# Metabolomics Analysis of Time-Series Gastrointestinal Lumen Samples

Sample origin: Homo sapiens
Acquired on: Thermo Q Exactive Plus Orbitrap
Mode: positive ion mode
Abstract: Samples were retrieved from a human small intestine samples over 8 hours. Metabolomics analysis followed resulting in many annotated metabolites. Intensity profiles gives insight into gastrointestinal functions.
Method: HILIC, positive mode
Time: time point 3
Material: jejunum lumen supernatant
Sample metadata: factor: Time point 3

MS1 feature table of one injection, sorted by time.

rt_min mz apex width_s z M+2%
7.12 133.0995 3.4e5 2 - -
7.13 141.1588 1.5e6 3 1 6
7.13 359.2298 6.0e5 2 1 -
7.13 100.1123 4.9e5 8 - -
7.13 95.1532 4.4e5 3 - -
7.13 397.1856 3.0e5 2 - -
7.14 118.0655 1.5e6 3 - -
7.14 218.0771 9.6e5 3 - -
7.14 567.2706 7.7e5 2 1 -
7.14 605.2264 3.3e5 2 - -
7.14 464.2516 2.4e5 2 - -
7.15 340.1643 6.6e5 2 - -
7.15 214.0310 4.8e5 3 - -
7.15 214.1446 3.9e5 4 - -
7.15 214.0711 2.8e5 18 - -
7.16 302.2083 1.7e6 3 1 -
7.16 347.2663 3.7e5 2 - -
7.16 214.1092 2.4e5 36 - -
7.16 102.1280 1.2e6 6 - -
7.16 72.0810 6.4e5 17 - -
7.16 112.8960 4.5e5 6 - -
7.17 115.1233 1.2e6 2 - -
7.18 139.1233 2.3e6 4 - -
7.18 488.3091 5.2e5 2 1 -
7.19 116.1073 6.7e5 18 - -
7.20 113.1076 2.3e6 12 - -
7.20 405.2176 4.8e5 3 1 -
7.20 560.3084 2.9e5 2 - -
7.20 267.1115 2.8e5 2 - -
7.21 88.1123 6.4e5 2 - -
7.21 366.2031 2.9e5 2 - -
7.22 139.1234 2.5e6 2 - -
7.22 295.1662 8.6e5 3 1 -
7.22 72.0810 6.8e5 5 - -
7.22 332.2191 3.9e5 3 - -
7.22 334.1770 3.6e5 7 1 -
7.23 83.0605 5.3e5 2 - -
7.24 102.1280 1.3e6 7 - -
7.24 70.0653 3.4e5 13 - -
7.24 326.1485 2.7e5 3 - -
